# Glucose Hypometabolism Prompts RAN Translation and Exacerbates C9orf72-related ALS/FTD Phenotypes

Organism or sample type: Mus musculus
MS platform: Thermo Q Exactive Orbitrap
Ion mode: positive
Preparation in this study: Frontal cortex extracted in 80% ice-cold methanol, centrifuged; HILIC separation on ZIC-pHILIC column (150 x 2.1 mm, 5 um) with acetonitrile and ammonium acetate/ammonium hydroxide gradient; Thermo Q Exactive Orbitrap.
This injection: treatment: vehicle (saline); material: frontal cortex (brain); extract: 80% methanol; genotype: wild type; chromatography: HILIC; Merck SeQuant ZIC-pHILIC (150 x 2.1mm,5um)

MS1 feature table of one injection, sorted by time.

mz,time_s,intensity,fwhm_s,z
184.096,606,2.7e5,27,-
140.106,606,1.4e5,27,-
115.094,606,1.3e5,34,-
268.103,606,8.4e4,11,-
170.096,606,8.4e4,23,-
72.055,606,5.6e4,5,-
250.050,606,5.4e4,4,-
235.912,606,5.0e4,6,-
155.117,606,4.6e4,12,-
131.117,606,4.4e4,12,-
84.044,607,4.0e5,5,-
245.106,607,3.3e5,18,1
278.124,607,1.5e5,11,-
259.091,607,8.9e4,7,-
155.081,607,8.3e4,9,-
308.090,607,6.9e4,12,-
173.091,607,5.4e4,15,-
213.123,607,5.0e4,7,-
610.181,607,4.8e4,18,-
127.050,607,4.5e4,11,-
117.066,607,4.5e4,9,-
204.122,607,4.4e4,12,-
100.112,607,4.4e4,5,-
239.138,607,4.3e4,6,-
247.128,607,2.5e4,7,-
128.017,608,3.9e5,4,-
110.071,608,3.6e5,21,-
345.077,608,3.3e5,12,1
315.126,608,2.5e5,5,-
111.055,608,1.7e5,24,-
175.107,608,1.7e5,15,-
151.047,608,1.7e5,8,-
169.985,608,1.6e5,6,-
316.054,608,1.3e5,5,-
163.053,608,1.1e5,16,-
278.145,608,9.7e4,5,-
441.068,608,8.4e4,5,-
113.071,608,8.4e4,18,-
225.053,608,7.7e4,7,-
152.070,608,7.3e4,8,-
112.075,608,6.6e4,6,-
72.081,608,5.2e4,12,-
370.196,608,5.1e4,4,-
200.022,608,2.6e4,7,-
157.073,609,1.5e5,21,-
565.155,609,1.1e5,6,-
209.017,609,6.9e4,7,-
279.100,609,6.8e4,7,-
167.081,609,6.5e4,12,-
172.169,609,6.4e4,21,-
246.180,609,6.1e4,11,-
367.149,610,2.7e5,13,1
147.065,610,2.5e5,19,-
190.118,610,2.5e5,10,-
349.116,610,2.5e5,11,1
544.101,610,1.8e5,8,-
207.018,610,1.6e5,7,-
137.071,610,1.1e5,17,-
149.070,610,8.7e4,19,-
166.097,612,1.2e5,22,-
199.180,612,1.1e5,4,-
794.128,612,8.7e4,6,-
306.154,612,6.9e4,12,-
130.041,612,6.5e4,7,-
146.165,613,1.9e5,10,-
130.058,613,1.4e5,5,-
815.181,613,9.4e4,7,-
793.201,614,2.6e5,9,-
104.080,614,1.5e5,18,-
418.159,614,1.1e5,7,-
108.080,614,1.0e5,75,-
294.072,614,6.3e4,18,-
213.141,615,2.1e5,198,-
358.163,615,2.0e5,12,-
87.041,615,2.0e5,6,-
104.063,615,1.9e5,15,-
215.069,615,1.6e5,9,-
205.129,615,1.5e5,6,-
104.042,615,1.4e5,17,-
668.187,616,3.4e5,8,-
131.047,616,3.0e5,15,-
104.055,616,2.4e5,6,-
247.096,616,1.8e5,15,-
104.082,616,1.7e5,17,-
104.084,616,1.4e5,15,-
104.086,616,1.4e5,11,-
83.059,616,5.6e4,7,-
260.134,616,5.6e4,8,-
375.152,616,5.5e4,9,-
126.015,617,3.9e5,13,-
625.181,617,3.7e5,8,-
126.031,617,2.6e5,14,-
80.049,617,1.9e5,29,-
250.139,617,1.9e5,9,-
419.086,617,1.7e5,14,-
854.155,617,1.7e5,9,-
750.194,617,1.4e5,7,-
918.214,617,1.3e5,12,-
145.097,619,3.2e5,20,-
897.161,619,3.1e5,9,1
354.098,619,2.8e5,11,-
163.977,619,1.5e5,8,-
172.073,619,1.2e5,11,-
523.046,620,2.3e5,14,-
147.093,620,2.1e5,14,-
731.138,620,1.2e5,5,-
130.060,620,1.1e5,15,-
176.091,621,3.1e5,23,-
147.056,621,2.2e5,7,-
104.098,621,1.9e5,12,-
82.065,621,1.9e5,19,-
104.043,621,1.8e5,8,-
168.048,621,1.6e5,9,-
80.964,621,1.4e5,9,-
211.074,621,1.2e5,7,-
149.037,621,1.1e5,11,-
979.168,621,1.1e5,7,-
457.161,621,1.0e5,8,-
104.101,621,9.8e4,14,-
144.048,621,9.4e4,8,-
97.076,621,5.8e4,27,-
112.039,621,5.6e4,24,-
240.108,621,4.7e4,11,-
126.012,622,2.9e5,8,-
104.059,622,2.7e5,6,-
126.005,622,2.5e5,5,-
104.078,622,2.3e5,20,-
122.096,622,1.9e5,76,-
189.030,622,1.6e5,18,-
112.050,622,1.4e5,35,-
252.034,622,1.4e5,7,-
102.091,622,1.0e5,52,-
751.091,622,1.0e5,7,-
730.142,622,8.8e4,7,-
810.129,622,8.8e4,13,-
87.040,622,8.6e4,13,-
130.022,622,8.5e4,12,-
643.104,622,5.5e4,11,-
398.032,623,2.6e5,19,-
207.018,623,1.9e5,11,-
413.175,623,1.6e5,11,-
456.180,623,1.0e5,9,-
273.017,623,1.0e5,13,-
290.134,623,9.4e4,12,-
560.140,623,8.8e4,6,-
147.091,623,8.6e4,10,-
144.045,623,7.4e4,11,-
149.999,623,3.8e4,9,-
107.070,625,2.3e5,55,-
112.075,625,7.0e4,5,-
84.081,625,6.7e4,38,-
256.080,625,3.5e4,11,-
201.015,626,1.6e5,10,-
372.318,626,1.4e5,12,-
246.021,626,9.5e4,7,-
258.063,626,8.0e4,8,-
773.074,627,1.9e5,14,-
222.054,627,1.8e5,53,-
332.094,627,1.1e5,11,-
209.017,627,1.1e5,8,-
159.157,627,1.0e5,29,-
87.046,627,8.9e4,7,-
168.076,627,8.0e4,6,-
147.060,627,6.5e4,13,-
240.053,627,5.7e4,6,-
610.182,627,5.5e4,21,-
213.159,627,2.5e4,10,-
168.043,628,1.7e5,11,-
699.106,628,5.6e4,11,-
775.070,628,4.6e4,7,-
164.128,629,7.8e4,22,-
205.118,629,6.9e4,10,-
115.063,629,5.9e4,25,-
170.081,629,4.0e4,11,-
132.082,631,1.8e5,25,-
165.051,631,1.8e5,60,-
79.029,631,1.1e5,47,-
141.065,631,6.4e4,31,-
120.055,631,5.3e4,11,-
247.128,631,5.3e4,10,-
113.107,631,5.0e4,29,-
223.092,631,5.0e4,7,-
486.279,631,4.3e4,13,-
161.128,632,1.7e5,12,-
265.085,632,1.5e5,10,-
201.053,632,1.1e5,10,-
206.077,632,1.0e5,27,-
258.075,632,8.6e4,8,-
169.985,632,6.2e4,19,-
139.086,632,6.0e4,25,-
189.086,632,5.0e4,13,-
179.063,632,4.7e4,34,-
97.039,632,4.1e4,22,-
187.180,632,3.5e4,12,-
789.128,633,1.2e5,8,1
112.075,633,7.2e4,17,-
182.048,633,7.0e4,11,-
914.142,633,6.3e4,8,-
119.058,633,5.5e4,12,-
143.081,633,5.4e4,23,-
